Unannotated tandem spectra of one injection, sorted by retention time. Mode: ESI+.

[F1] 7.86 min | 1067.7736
313.1720[390]  328.3233[317]  490.0090[292]  537.3950[999]  539.4062[384]  551.2563[353]  551.3188[475]  553.3628[597]  554.3815[305]  555.3649[536]

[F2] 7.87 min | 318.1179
133.1057[166]  141.0298[205]  180.0825[157]  232.2008[166]  260.0567[169]  262.0560[220]  286.2164[456]  300.2304[788]  301.2325[335]  316.2619[999]

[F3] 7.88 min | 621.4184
240.9573[999]  242.9548[744]  243.9589[209]  409.1419[217]  410.1441[200]  577.3337[289]  578.3362[365]  579.3281[430]  580.3381[234]  621.4158[229]

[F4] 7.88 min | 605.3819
129.0926[459]  261.0451[344]  351.2690[310]  357.1276[317]  537.3891[999]  538.3915[500]  539.3958[459]  544.4774[344]  603.3987[547]  603.5138[317]

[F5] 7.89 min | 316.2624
216.1440[75]  230.1522[159]  244.1660[86]  262.0377[91]  286.2137[195]  287.2120[100]  300.2311[928]  301.2362[478]  302.2386[82]  316.2610[999]

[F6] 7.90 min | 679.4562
122.0960[273]  399.1322[283]  455.1927[273]  511.2452[447]  519.3107[308]  537.4072[462]  538.3934[447]  539.3810[303]  677.4420[577]  679.4551[999]

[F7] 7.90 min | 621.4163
170.9336[350]  240.9579[725]  241.9592[290]  242.9567[999]  409.1437[355]  411.1396[415]  577.3306[498]  578.3358[318]  579.3307[331]  621.4120[960]

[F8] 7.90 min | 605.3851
95.0894[242]  172.9839[237]  244.0837[263]  390.8058[273]  537.3935[999]  537.7597[237]  539.3894[232]  564.4092[227]  567.4550[309]  588.5507[263]

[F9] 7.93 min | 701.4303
128.0569[221]  221.1534[195]  233.1515[213]  409.3288[213]  431.2760[261]  537.3861[408]  563.3747[213]  698.4594[413]  699.4128[517]  701.4291[999]

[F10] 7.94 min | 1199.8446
537.3926[999]  538.3969[302]  539.3964[100]  685.4380[130]  686.4355[66]  1197.7634[20]

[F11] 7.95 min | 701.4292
210.1929[238]  244.1523[247]  401.2468[247]  405.3318[252]  474.2982[286]  598.3844[247]  645.3604[257]  677.4318[252]  699.4019[238]  701.4277[999]

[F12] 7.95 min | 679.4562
97.0187[165]  281.0538[188]  383.1282[273]  455.2152[151]  537.3877[185]  538.3907[239]  607.3921[157]  676.4671[236]  677.4439[176]  679.4608[999]

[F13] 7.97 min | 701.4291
158.9636[308]  177.0814[282]  177.1000[266]  517.3129[319]  537.3751[351]  538.3973[367]  645.3694[436]  698.4529[282]  699.4968[313]  701.4265[999]

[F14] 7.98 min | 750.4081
466.8074[125]  693.3499[231]  694.3597[211]  709.3738[999]  710.3799[609]  711.3814[540]  712.3882[605]  715.6118[134]  747.4819[150]  748.5311[130]

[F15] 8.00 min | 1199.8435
347.0078[45]  395.3206[40]  537.3923[999]  538.3932[262]  539.3922[119]  540.3821[84]  685.4313[156]  686.4323[52]  1197.7183[44]  1197.7700[50]

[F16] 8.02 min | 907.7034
294.9625[32]  393.2932[77]  394.1734[34]  394.2957[50]  487.3165[35]  537.3901[999]  538.3973[323]  539.3886[125]  540.3908[39]  809.5209[34]

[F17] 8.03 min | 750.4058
251.0822[117]  393.3013[128]  693.3436[354]  693.3910[198]  695.3503[129]  696.3793[135]  709.3795[999]  710.3787[507]  711.3773[467]  712.3881[246]

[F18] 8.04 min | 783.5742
189.0144[25]  281.1715[28]  301.1374[90]  393.2949[999]  394.2981[245]  395.2971[32]  413.2638[660]  414.2655[216]  415.2708[40]

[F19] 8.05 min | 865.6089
199.1288[112]  312.0874[79]  393.2969[869]  394.2998[181]  413.2612[94]  435.0786[80]  463.2490[79]  495.2983[999]  496.3017[605]  497.3024[103]

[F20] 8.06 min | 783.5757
122.0932[212]  301.1415[95]  393.2958[999]  394.2984[390]  413.1755[109]  413.2638[666]  414.2672[299]  415.2527[150]  663.4716[92]  781.1785[103]

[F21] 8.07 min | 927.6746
227.1548[222]  257.9259[240]  276.1967[213]  534.1478[231]  537.3923[999]  538.3987[644]  539.3922[213]  920.0480[222]  924.0034[284]  924.9569[222]

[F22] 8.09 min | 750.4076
632.4288[122]  653.3202[117]  693.3490[236]  694.3510[115]  695.3455[263]  709.3728[999]  710.3779[402]  711.3813[347]  712.3752[284]  713.3825[117]

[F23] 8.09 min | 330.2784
91.0572[95]  213.1058[107]  240.2646[197]  245.1707[171]  300.2261[106]  314.2433[338]  315.2495[144]  315.2952[113]  316.2581[100]  330.2747[999]

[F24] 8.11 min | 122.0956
106.0662[828]  106.8732[143]  107.0745[999]  108.0720[390]  120.0827[304]

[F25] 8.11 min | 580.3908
107.0735[53]  122.0955[999]  122.1247[55]  123.0935[373]  124.0863[548]  125.0887[63]  127.9893[47]  235.0536[59]  348.1936[67]  481.2808[67]

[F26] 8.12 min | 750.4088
481.2882[96]  631.4250[162]  653.3176[124]  693.3478[273]  695.3371[203]  709.3790[999]  710.3809[517]  711.3788[547]  712.3765[370]  713.3759[97]

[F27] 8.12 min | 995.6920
133.0898[41]  281.1840[40]  332.2917[52]  361.0506[37]  481.2773[133]  537.3921[999]  538.3971[361]  539.4011[110]  539.4739[54]  540.4120[48]

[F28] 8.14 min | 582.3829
122.0588[78]  122.0956[999]  123.0916[201]  124.0860[281]  163.1092[124]  201.1564[78]  291.1195[104]  411.1541[96]  481.2671[160]  580.3968[120]

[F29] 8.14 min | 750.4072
331.1360[103]  693.3422[269]  694.3488[158]  695.3459[113]  696.3504[99]  709.3807[999]  710.3771[470]  710.4542[152]  711.3714[535]  712.3805[219]

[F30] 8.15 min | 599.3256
108.0824[30]  110.0613[26]  252.7451[29]  317.1750[27]  318.1469[26]  430.0163[27]  571.0303[36]  597.0465[27]  597.4894[26]  599.3229[999]

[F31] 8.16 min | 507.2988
95.0720[359]  134.0998[314]  135.1182[286]  156.8801[258]  177.1265[281]  343.3210[314]  377.1799[477]  421.2086[286]  504.4341[337]  505.3377[999]

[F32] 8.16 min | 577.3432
347.7979[318]  353.0863[318]  355.1075[395]  409.1577[461]  465.2202[999]  522.2865[395]  574.3854[368]  574.4218[296]  574.9037[285]  575.5139[412]

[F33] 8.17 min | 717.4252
151.1129[166]  193.1585[181]  439.2059[289]  441.2166[234]  495.2435[267]  497.2762[999]  498.2783[380]  551.3068[211]  551.3427[174]  717.4254[226]

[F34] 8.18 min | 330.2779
230.1467[58]  241.2688[78]  245.1767[67]  274.2195[55]  294.1295[52]  300.2357[142]  314.2471[752]  315.2529[233]  316.2593[60]  330.2776[999]

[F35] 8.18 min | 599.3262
93.0663[253]  108.0825[229]  217.1845[268]  226.1602[229]  235.1557[234]  284.2598[358]  348.7862[229]  505.9727[244]  597.5168[338]  599.3257[999]

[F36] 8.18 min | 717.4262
122.0962[138]  193.1570[175]  441.2173[141]  442.2184[100]  454.3098[103]  495.2718[132]  497.2798[999]  498.2805[172]  551.3262[220]  607.4005[140]

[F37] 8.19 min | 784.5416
107.0726[84]  122.0956[999]  123.0928[101]  124.0861[90]  439.1916[58]  496.2737[88]  551.3283[97]  607.3881[68]  608.3860[88]  663.4469[63]

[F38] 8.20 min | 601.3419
108.0824[29]  165.1636[20]  173.1311[24]  395.1677[24]  445.7552[23]  517.3779[22]  599.3304[53]  599.5029[29]  599.5401[23]  601.3389[999]

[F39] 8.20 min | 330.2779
119.1038[76]  186.1231[80]  230.1575[125]  231.1575[126]  240.2660[112]  244.1648[114]  300.2311[114]  314.2446[806]  315.2521[232]  330.2781[999]

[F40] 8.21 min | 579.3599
259.0505[132]  315.1152[209]  337.1025[313]  371.1778[137]  393.1577[538]  394.1629[226]  449.2213[999]  450.2282[165]  505.2875[348]  506.2898[157]

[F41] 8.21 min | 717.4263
221.1497[500]  383.1411[488]  414.2767[403]  439.2110[999]  495.2690[867]  497.2774[945]  498.2833[842]  551.3182[824]  607.3862[632]  715.4066[379]

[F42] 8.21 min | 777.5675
439.2005[236]  440.2145[92]  495.2631[189]  496.2704[83]  551.3243[149]  552.3321[74]  663.4524[156]  773.9800[79]  775.4969[96]  777.5660[999]

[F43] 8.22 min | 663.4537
327.0773[467]  383.1397[685]  384.1409[223]  439.2010[999]  440.2049[280]  495.2643[954]  496.2683[382]  551.3275[451]  552.3320[190]  607.3852[138]

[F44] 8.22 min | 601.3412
210.9697[33]  342.2152[32]  385.0237[33]  395.1325[35]  395.1738[47]  410.8319[34]  598.8954[41]  599.3305[33]  599.5366[36]  601.3389[999]

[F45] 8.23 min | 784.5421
107.0703[80]  122.0955[999]  123.0926[180]  124.0861[275]  125.0800[60]  439.2044[114]  495.2666[83]  496.2669[66]  551.3225[130]  607.3921[117]

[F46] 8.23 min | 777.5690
346.2081[230]  439.2011[580]  495.2649[419]  498.2917[296]  551.3318[725]  552.3170[205]  607.3821[564]  608.3910[318]  663.4557[605]  777.5677[999]

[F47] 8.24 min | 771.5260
108.0790[999]  109.0759[127]  114.0939[129]  495.2708[85]  551.3317[104]  607.3849[181]  623.3037[93]  663.4362[108]  685.4343[187]  686.4304[156]

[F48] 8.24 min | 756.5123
86.1194[193]  94.0633[999]  685.4347[635]  686.4354[859]  696.3461[263]  711.3752[284]  712.3796[841]  752.7448[200]  754.5405[260]  756.5165[287]

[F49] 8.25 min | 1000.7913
439.2015[215]  495.2634[999]  496.2673[257]  551.3267[627]  552.3280[271]  607.3878[659]  608.3909[259]  663.4513[499]  664.4536[294]  665.4614[87]

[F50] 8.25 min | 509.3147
113.1014[191]  260.8847[149]  275.1919[152]  305.2024[159]  390.4048[175]  433.1047[165]  506.4647[178]  507.2309[162]  507.3281[211]  509.3104[999]

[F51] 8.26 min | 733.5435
495.2561[159]  497.2682[110]  532.0198[116]  552.3237[122]  647.4263[134]  648.4139[145]  688.4379[145]  692.4024[150]  693.4080[157]  733.5399[999]

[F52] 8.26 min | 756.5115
94.0641[519]  417.3123[224]  495.2683[319]  501.3311[232]  685.4298[999]  686.4288[594]  687.4468[480]  696.3509[248]  712.3798[472]  756.5221[232]

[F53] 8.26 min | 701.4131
149.0462[709]  225.0393[666]  285.0048[811]  299.0619[680]  355.0662[999]  359.0258[760]  361.0297[767]  429.0820[782]  699.4703[673]  701.4100[912]

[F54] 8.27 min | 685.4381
685.4357[999]

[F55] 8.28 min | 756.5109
94.0653[839]  418.3054[251]  496.2729[265]  647.4282[251]  665.4004[225]  685.4349[825]  686.4368[999]  711.3636[236]  712.3841[287]  714.3882[222]

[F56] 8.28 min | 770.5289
80.1159[102]  108.0794[999]  109.0770[267]  112.0751[77]  551.3234[121]  607.3958[124]  682.4616[83]  685.4355[320]  686.4356[162]  767.8932[89]

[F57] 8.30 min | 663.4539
327.0777[220]  383.1389[383]  384.1423[86]  439.2022[606]  440.2042[150]  495.2647[999]  496.2681[285]  551.3264[381]  552.3275[157]  607.3894[131]

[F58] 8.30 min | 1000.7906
439.2012[190]  495.2633[999]  496.2701[284]  551.3251[584]  552.3303[303]  607.3890[470]  608.3903[308]  609.3929[61]  663.4509[539]  664.4548[262]

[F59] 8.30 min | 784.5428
107.0741[56]  122.0956[999]  123.0923[178]  124.0870[110]  439.2000[64]  495.2598[89]  496.2664[25]  551.3274[91]  552.3275[24]  607.3864[63]

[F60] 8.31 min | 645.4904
171.1176[103]  347.1784[103]  481.2289[103]  507.4421[103]  536.7457[110]  603.3957[153]  641.9269[122]  643.4772[165]  643.7133[160]  645.4883[999]

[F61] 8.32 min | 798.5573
82.9372[99]  133.0771[129]  134.0941[181]  136.1101[999]  137.1075[484]  201.1363[106]  495.2629[209]  551.3272[147]  608.3980[119]  795.5410[196]

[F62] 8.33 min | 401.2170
118.9647[452]  192.1469[400]  200.1045[400]  207.2597[539]  262.0478[504]  269.1304[400]  307.9624[408]  352.6808[999]  353.1772[426]  367.1057[582]

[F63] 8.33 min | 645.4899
193.1691[194]  251.0516[165]  256.2279[206]  362.3412[178]  387.7193[223]  407.2974[182]  410.1262[173]  642.4144[210]  643.5833[178]  645.4877[999]

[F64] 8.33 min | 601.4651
131.0836[90]  160.2005[79]  232.8718[70]  255.2699[84]  294.1289[75]  393.7664[92]  513.2236[102]  585.1034[72]  599.5164[133]  601.4594[999]

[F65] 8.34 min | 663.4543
327.0765[280]  383.1397[583]  384.1433[175]  439.2027[783]  440.2055[195]  495.2643[999]  496.2671[307]  551.3250[462]  552.3293[194]  607.3896[120]

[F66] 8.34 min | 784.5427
107.0712[58]  122.0955[999]  123.0948[121]  124.0853[191]  439.2018[73]  495.2628[91]  496.2664[55]  551.3231[80]  607.3865[55]  608.3896[43]

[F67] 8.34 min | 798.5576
121.0876[134]  133.0722[73]  134.0958[225]  136.1109[999]  137.1069[270]  138.1061[170]  439.1956[78]  552.3541[84]  607.4025[69]  795.5335[97]

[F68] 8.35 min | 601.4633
95.0836[141]  102.0904[195]  123.0591[150]  329.1644[157]  394.9010[122]  576.4077[131]  598.8715[205]  599.4543[147]  599.6949[135]  601.4634[999]

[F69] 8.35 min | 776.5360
114.0908[551]  383.1357[414]  439.1902[482]  440.2057[409]  495.2649[999]  496.2655[814]  551.3256[439]  552.3266[595]  608.3868[468]  663.4443[361]

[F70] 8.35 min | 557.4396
149.1303[104]  225.0657[104]  333.1159[123]  419.2867[108]  451.2727[106]  466.5364[111]  514.4647[123]  555.2079[123]  555.3724[113]  557.4343[999]

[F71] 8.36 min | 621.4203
142.1126[184]  339.1331[184]  392.0544[170]  465.7200[212]  488.3234[221]  523.7338[203]  601.3875[184]  618.4191[203]  619.3939[442]  621.4155[999]

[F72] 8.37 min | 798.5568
134.0946[105]  136.1114[999]  137.1071[352]  138.1046[69]  185.1274[52]  495.2650[109]  551.3294[126]  607.3962[92]  795.5594[87]  796.5347[75]

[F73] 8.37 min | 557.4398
123.1188[799]  133.0945[636]  136.0894[672]  228.1881[599]  410.8285[981]  474.3376[618]  507.8816[672]  549.9167[672]  555.3428[945]  555.4663[999]

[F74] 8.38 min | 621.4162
122.0940[181]  136.1149[165]  217.1991[158]  294.0611[181]  386.8346[200]  432.2688[173]  580.4148[165]  618.4106[219]  619.4033[361]  621.4149[999]

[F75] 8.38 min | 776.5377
114.0910[560]  383.1349[361]  439.2037[604]  495.2603[999]  496.2664[487]  551.3265[799]  553.3137[244]  607.3878[614]  608.3904[312]  773.4960[273]

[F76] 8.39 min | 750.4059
685.4335[293]  686.4326[221]  691.4230[81]  693.3466[184]  694.3500[165]  695.3450[176]  709.3773[999]  710.3815[428]  711.3790[623]  712.3767[129]

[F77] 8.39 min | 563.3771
169.0795[104]  229.1900[107]  282.2795[145]  360.9331[119]  376.0934[154]  398.9334[110]  456.2540[110]  561.3922[270]  561.4530[133]  563.3764[999]

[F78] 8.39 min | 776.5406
114.0906[542]  383.1370[849]  439.2016[875]  440.2126[568]  495.2586[999]  496.2630[816]  551.3201[620]  607.3807[888]  608.3929[424]  663.4439[881]

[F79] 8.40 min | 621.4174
118.8735[231]  220.1829[139]  509.1913[185]  539.1961[158]  551.5086[185]  612.4784[162]  619.1116[143]  619.3926[147]  619.4246[127]  621.4184[999]

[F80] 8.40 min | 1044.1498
591.3637[151]  647.4179[241]  648.4196[170]  662.4442[144]  691.4095[861]  691.9146[885]  692.4129[999]  692.9101[501]  693.4109[424]  722.3643[171]

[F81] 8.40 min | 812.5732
74.0993[85]  117.9638[96]  147.0921[196]  148.1105[230]  149.1072[135]  150.1266[999]  151.1246[316]  461.3273[88]  595.2234[90]  612.2568[85]

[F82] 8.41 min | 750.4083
653.3178[115]  685.4276[338]  686.4382[149]  693.3470[223]  694.3502[163]  695.3527[208]  709.3778[999]  710.3847[625]  711.3793[665]  712.3814[211]

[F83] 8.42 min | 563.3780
182.0555[129]  212.1046[185]  317.2775[129]  455.1623[147]  474.3457[164]  487.3034[164]  556.2118[136]  561.3934[377]  561.5005[164]  563.3779[999]

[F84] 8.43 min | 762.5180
100.1120[469]  383.1372[423]  439.2031[418]  495.2665[931]  496.2680[677]  551.3161[768]  607.3873[999]  608.3941[700]  709.3411[497]  725.3588[615]

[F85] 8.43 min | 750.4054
685.4386[346]  686.4449[100]  693.3505[251]  694.3516[201]  695.3436[120]  696.3469[73]  709.3785[999]  710.3795[552]  711.3752[470]  712.3808[192]

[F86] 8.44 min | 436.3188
240.8763[55]  285.1060[49]  364.1359[47]  364.2228[82]  380.2609[221]  381.2561[60]  406.2709[72]  420.2858[174]  421.2860[100]  436.3187[999]

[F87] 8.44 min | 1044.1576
647.4161[361]  648.4177[232]  691.4156[971]  691.9130[999]  692.4102[929]  692.9186[667]  693.4152[467]  720.3884[232]  721.3868[215]  722.3619[220]

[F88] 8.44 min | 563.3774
341.8769[305]  371.2292[419]  378.3554[259]  389.2537[412]  428.8945[473]  499.6038[427]  549.5294[290]  560.3932[274]  561.3746[999]  561.3930[800]

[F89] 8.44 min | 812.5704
121.0888[110]  147.0911[251]  147.1181[103]  148.1084[270]  149.1089[188]  150.1264[999]  151.1239[359]  495.2579[131]  534.7139[87]  810.8021[85]

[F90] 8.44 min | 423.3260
182.8568[163]  191.1442[288]  262.0424[204]  263.0594[166]  278.0786[250]  352.6786[263]  370.2322[166]  407.2905[435]  408.2956[250]  423.3228[999]

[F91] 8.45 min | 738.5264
383.1408[558]  409.1639[298]  439.2062[882]  495.2648[999]  607.3870[680]  608.3760[361]  663.4550[361]  685.4147[324]  735.4668[313]  735.9879[287]

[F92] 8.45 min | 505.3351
138.1029[335]  177.1636[286]  268.2140[254]  415.2537[248]  450.3010[238]  487.3829[248]  502.3325[270]  502.3882[497]  503.3142[551]  505.3360[999]

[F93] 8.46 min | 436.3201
230.2069[63]  323.2082[61]  350.2017[116]  364.2216[67]  365.2351[74]  380.2546[327]  406.2760[123]  420.2844[156]  421.2897[117]  436.3199[999]

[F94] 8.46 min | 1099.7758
142.1221[22]  426.5112[23]  436.1236[20]  436.3185[999]  436.4383[22]  437.3227[346]  438.3280[122]  439.3236[43]  441.3186[34]  685.4461[34]

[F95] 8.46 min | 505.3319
135.1136[138]  178.1691[138]  299.1927[142]  331.1827[153]  364.6603[149]  463.3117[153]  467.1861[178]  502.4105[142]  503.3148[171]  505.3315[999]

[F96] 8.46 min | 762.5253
235.2930[321]  323.0687[339]  439.2032[567]  495.2604[543]  496.2752[339]  497.2709[356]  551.3267[637]  607.3828[660]  608.4015[456]  725.3610[999]

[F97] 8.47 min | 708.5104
423.1636[286]  445.3183[281]  495.2645[520]  496.2664[999]  551.3284[541]  609.3848[349]  647.4173[312]  669.4589[307]  700.4443[312]  705.4626[453]

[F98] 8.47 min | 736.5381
199.1683[249]  370.7478[253]  495.2617[999]  591.3610[239]  647.4204[363]  648.4276[598]  649.4308[435]  691.9052[464]  720.3884[268]  733.5506[301]

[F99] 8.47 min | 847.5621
171.0967[315]  182.1864[358]  185.1075[999]  186.1257[887]  188.1060[742]  189.1381[438]  273.1982[395]  685.4256[849]  686.4267[433]  845.5696[449]

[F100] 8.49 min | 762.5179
102.0893[400]  383.1411[521]  439.2003[999]  495.2634[624]  496.2552[624]  551.3276[736]  607.3815[746]  663.4239[375]  725.3678[312]  730.8405[273]

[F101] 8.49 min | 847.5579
184.1712[425]  185.1084[999]  186.1215[297]  187.0898[228]  187.1191[334]  188.1408[250]  685.4303[362]  686.4310[231]  737.5008[212]  808.0086[281]

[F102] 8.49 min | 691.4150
184.0889[69]  495.2672[110]  555.3772[67]  572.8918[70]  622.4211[62]  638.3666[69]  687.4399[351]  688.4440[999]  689.4443[257]  689.5138[119]

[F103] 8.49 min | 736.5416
495.2688[981]  551.3240[999]  594.2294[681]  647.4252[698]  649.4228[513]  664.3180[584]  692.4080[592]  721.3642[557]  733.5404[875]  734.5306[495]

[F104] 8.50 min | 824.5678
158.0968[572]  159.1000[221]  161.1052[974]  162.1268[633]  163.1265[247]  164.1417[417]  495.2505[198]  685.4343[999]  686.4406[607]  687.4433[214]

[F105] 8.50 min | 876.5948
158.0791[130]  171.0915[189]  211.1150[285]  212.1204[160]  213.1401[599]  214.1564[648]  215.1275[874]  215.1522[167]  217.1033[999]  686.4474[145]

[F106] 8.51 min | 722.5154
383.1392[37]  439.2003[60]  495.2645[108]  496.2650[25]  551.3285[59]  552.3282[33]  607.3874[45]  608.3918[23]  685.4356[999]  686.4372[226]

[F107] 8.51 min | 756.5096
94.0636[963]  424.7702[190]  496.2685[187]  685.4317[590]  686.4379[831]  687.4290[313]  692.4081[199]  711.3727[187]  712.3821[999]  713.3882[397]

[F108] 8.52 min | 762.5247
383.1301[277]  439.1978[257]  495.2651[685]  496.2651[314]  497.2672[249]  551.3175[339]  552.3346[999]  561.3503[232]  607.3884[514]  663.4487[257]

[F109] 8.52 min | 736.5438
157.1021[369]  242.2065[377]  263.1757[430]  439.2103[722]  607.3870[768]  647.4348[999]  648.4111[438]  721.3692[476]  722.4278[423]  733.5433[500]

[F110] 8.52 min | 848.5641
170.0740[272]  185.1057[999]  186.1045[536]  186.1262[560]  188.1050[345]  188.1409[491]  189.1392[276]  685.4315[658]  807.9791[357]  846.5405[357]

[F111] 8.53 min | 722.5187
383.1392[25]  439.2012[82]  440.2036[20]  495.2644[124]  496.2665[41]  551.3265[63]  607.3893[52]  608.3925[21]  685.4343[999]  686.4376[213]

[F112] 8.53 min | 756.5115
94.0634[999]  95.0643[362]  607.3882[257]  685.4359[902]  686.4450[690]  687.4370[440]  695.3408[276]  696.3590[265]  698.3914[220]  712.3769[988]

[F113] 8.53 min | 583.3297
184.8810[163]  245.1612[178]  250.1697[163]  459.3721[182]  473.3973[186]  534.1255[167]  539.4373[293]  581.3666[427]  581.5037[178]  583.3341[999]

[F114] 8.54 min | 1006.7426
132.9981[154]  341.2615[190]  341.3545[250]  342.2487[172]  344.2949[999]  345.2930[486]  496.2816[202]  553.3365[226]  685.4385[190]  1005.2187[235]

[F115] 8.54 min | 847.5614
184.1123[385]  185.1075[775]  186.1239[999]  188.1041[372]  189.1343[478]  685.4357[529]  686.4493[495]  757.4932[343]  807.9885[444]  845.5984[334]

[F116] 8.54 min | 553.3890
145.1060[194]  179.1828[245]  275.2681[259]  318.7935[194]  327.1995[217]  551.3557[791]  551.5375[194]  551.6398[268]  551.6871[254]  553.3843[999]

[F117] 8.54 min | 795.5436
130.1607[235]  134.0960[514]  136.0150[196]  136.1107[999]  137.1071[308]  439.2058[348]  685.4296[256]  686.4269[252]  793.5137[196]  795.5375[219]

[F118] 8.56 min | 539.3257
441.2163[312]  442.2163[131]  497.2769[999]  498.2812[433]  499.2881[72]  515.2999[88]  537.3217[119]  537.4007[83]  537.4539[63]  539.3215[108]

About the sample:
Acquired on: maXis
Study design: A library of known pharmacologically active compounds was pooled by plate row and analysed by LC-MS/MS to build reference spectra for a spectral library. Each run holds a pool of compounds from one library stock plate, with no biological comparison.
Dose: 10 µM
Run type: standard
Extract: methanol
Project: NIH Pharmacologically Active Library
